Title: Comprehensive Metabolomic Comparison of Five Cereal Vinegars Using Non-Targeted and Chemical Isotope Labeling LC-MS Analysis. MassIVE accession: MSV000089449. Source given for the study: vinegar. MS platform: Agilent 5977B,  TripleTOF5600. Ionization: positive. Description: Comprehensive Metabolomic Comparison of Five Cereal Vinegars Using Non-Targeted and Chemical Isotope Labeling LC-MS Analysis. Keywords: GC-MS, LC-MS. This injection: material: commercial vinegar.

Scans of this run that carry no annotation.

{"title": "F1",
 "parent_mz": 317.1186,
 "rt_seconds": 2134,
 "peaks": [[80.951, 375], [82.951, 569], [174.022, 275], [256.260, 1000]]}

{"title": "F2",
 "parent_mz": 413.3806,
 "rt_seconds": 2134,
 "peaks": [[57.073, 394], [69.074, 325], [301.140, 226], [367.372, 1000], [367.394, 500]]}

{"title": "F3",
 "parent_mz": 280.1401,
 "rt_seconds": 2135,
 "peaks": [[57.072, 92], [58.076, 62], [65.042, 114], [77.042, 36], [94.034, 52], [121.027, 185], [149.023, 1000], [150.026, 921], [184.036, 73], [201.045, 297], [202.049, 602]]}

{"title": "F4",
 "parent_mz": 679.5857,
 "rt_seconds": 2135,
 "peaks": [[379.300, 543], [510.835, 158], [677.428, 91], [679.581, 1000]]}

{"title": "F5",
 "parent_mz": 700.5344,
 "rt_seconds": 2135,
 "peaks": [[89.061, 756], [177.112, 107], [196.867, 56], [255.220, 128], [269.279, 131], [313.275, 71], [313.290, 71], [427.305, 662], [537.495, 929], [553.517, 188], [586.489, 291], [683.518, 1000], [698.289, 953]]}

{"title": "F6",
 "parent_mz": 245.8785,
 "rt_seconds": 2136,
 "peaks": [[57.072, 114], [70.061, 50], [70.069, 227], [77.040, 106], [84.076, 110], [88.078, 410], [91.059, 57], [103.058, 92], [106.089, 124], [107.047, 62], [120.077, 66], [121.068, 33], [156.095, 113], [168.098, 156], [176.858, 240], [198.087, 127], [201.044, 853], [204.075, 172], [228.091, 91], [228.123, 1000], [228.230, 205], [228.240, 182]]}

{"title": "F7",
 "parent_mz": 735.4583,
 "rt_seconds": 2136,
 "peaks": [[80.947, 170], [198.865, 214], [258.819, 183], [295.105, 260], [405.224, 686], [421.226, 78], [421.242, 233], [436.262, 79], [505.309, 425], [533.307, 262], [534.368, 350], [549.349, 89], [563.344, 404], [577.297, 455], [577.331, 1000], [577.365, 546], [593.305, 277], [593.345, 737], [619.412, 283], [677.605, 394], [689.478, 298], [733.470, 205]]}

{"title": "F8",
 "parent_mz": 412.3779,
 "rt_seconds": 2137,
 "peaks": [[57.072, 61], [57.079, 40], [69.074, 67], [71.089, 68], [109.101, 112], [137.130, 63], [149.130, 65], [153.125, 133], [331.330, 49], [349.353, 150], [366.368, 1000]]}

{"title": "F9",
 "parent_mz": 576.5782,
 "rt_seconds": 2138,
 "peaks": [[80.946, 46], [109.099, 31], [264.265, 89], [282.268, 74], [282.292, 25], [295.307, 439], [342.777, 54], [400.726, 59], [531.272, 51], [576.580, 1000]]}

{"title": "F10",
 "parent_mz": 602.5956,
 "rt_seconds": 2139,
 "peaks": [[82.944, 33], [219.172, 18], [295.300, 42], [308.294, 64], [321.321, 403], [338.336, 67], [556.516, 229], [602.592, 1000]]}

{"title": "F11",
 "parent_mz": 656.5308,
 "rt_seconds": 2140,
 "peaks": [[85.097, 13], [100.074, 29], [133.088, 86], [155.177, 36], [198.862, 20], [283.260, 155], [357.322, 21], [383.263, 42], [400.348, 72], [411.300, 102], [509.456, 49], [588.397, 17], [639.484, 18], [639.513, 165], [656.534, 1000]]}

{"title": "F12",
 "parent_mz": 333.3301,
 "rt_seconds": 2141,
 "peaks": [[58.066, 647], [80.951, 191], [91.054, 811], [246.230, 1000]]}

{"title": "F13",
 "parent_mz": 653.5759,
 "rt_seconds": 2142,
 "peaks": [[651.503, 18], [653.580, 1000]]}

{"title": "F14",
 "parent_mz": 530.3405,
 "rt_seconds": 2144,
 "peaks": [[164.079, 328], [241.114, 199], [309.196, 676], [312.203, 453], [324.214, 693], [368.279, 492], [380.280, 1000]]}

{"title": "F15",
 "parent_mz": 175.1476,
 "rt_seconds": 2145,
 "peaks": [[51.028, 48], [57.936, 458], [77.039, 99], [80.972, 61], [91.051, 43], [92.903, 1000], [133.929, 227], [139.034, 132], [157.036, 141]]}

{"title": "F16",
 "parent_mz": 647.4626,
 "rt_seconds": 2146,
 "peaks": [[291.132, 458], [347.165, 1000]]}

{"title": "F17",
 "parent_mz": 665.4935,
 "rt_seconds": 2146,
 "peaks": [[174.012, 311], [178.081, 270], [215.098, 74], [553.347, 476], [609.389, 1000]]}

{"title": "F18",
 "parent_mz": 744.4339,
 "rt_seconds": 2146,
 "peaks": [[119.085, 221], [121.019, 50], [179.022, 81], [196.861, 21], [285.165, 116], [395.216, 120], [411.204, 123], [425.337, 62], [431.225, 283], [563.246, 108], [563.266, 164], [563.287, 203], [699.349, 248], [699.371, 395], [699.395, 120], [744.423, 1000]]}

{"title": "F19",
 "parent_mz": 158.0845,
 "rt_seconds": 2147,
 "peaks": [[57.079, 141], [57.936, 355], [65.043, 150], [70.064, 416], [91.057, 445], [97.952, 184], [115.052, 997], [128.061, 422], [141.061, 295], [142.064, 1000], [143.071, 892]]}

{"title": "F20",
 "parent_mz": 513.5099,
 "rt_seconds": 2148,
 "peaks": [[80.946, 44], [257.261, 236], [513.512, 1000]]}

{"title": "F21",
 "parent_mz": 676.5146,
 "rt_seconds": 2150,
 "peaks": [[147.114, 10], [256.816, 40], [269.255, 41], [435.847, 17], [631.609, 162], [676.525, 1000]]}

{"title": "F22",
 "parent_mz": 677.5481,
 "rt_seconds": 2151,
 "peaks": [[70.066, 99], [115.085, 94], [300.792, 67], [359.310, 98], [377.313, 501], [377.346, 75], [395.308, 26], [395.331, 91], [397.326, 52], [413.352, 82], [659.579, 206], [677.544, 1000]]}

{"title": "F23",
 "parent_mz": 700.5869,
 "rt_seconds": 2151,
 "peaks": [[121.062, 74], [171.098, 175], [198.869, 378], [455.341, 1000]]}

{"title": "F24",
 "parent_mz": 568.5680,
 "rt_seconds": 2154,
 "peaks": [[102.091, 6], [283.253, 74], [283.279, 20], [284.297, 179], [302.306, 21], [311.276, 21], [311.298, 146], [312.329, 73], [330.338, 43], [568.561, 1000]]}

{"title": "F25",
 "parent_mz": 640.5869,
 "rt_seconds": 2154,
 "peaks": [[283.263, 974], [640.589, 1000]]}

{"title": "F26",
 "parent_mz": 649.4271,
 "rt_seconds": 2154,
 "peaks": [[477.331, 1000]]}

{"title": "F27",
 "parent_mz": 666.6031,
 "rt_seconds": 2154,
 "peaks": [[283.261, 252], [309.279, 325], [311.293, 25], [407.840, 29], [666.598, 1000]]}

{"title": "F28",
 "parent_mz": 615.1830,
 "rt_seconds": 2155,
 "peaks": [[73.031, 52], [75.054, 52], [149.051, 147], [222.088, 45], [223.096, 135], [224.080, 361], [269.001, 371], [269.994, 347], [270.005, 149], [282.054, 152], [285.043, 51], [356.077, 256], [357.065, 228], [358.060, 999], [359.066, 1000], [360.063, 57], [403.977, 61]]}

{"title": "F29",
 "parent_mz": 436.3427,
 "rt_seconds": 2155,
 "peaks": [[57.069, 41], [71.085, 31], [149.022, 1000], [167.029, 123], [279.171, 122]]}

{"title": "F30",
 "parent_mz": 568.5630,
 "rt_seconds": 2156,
 "peaks": [[70.070, 6], [256.275, 12], [269.241, 6], [283.263, 44], [284.295, 130], [302.312, 10], [311.298, 137], [312.310, 24], [312.331, 24], [568.565, 1000]]}
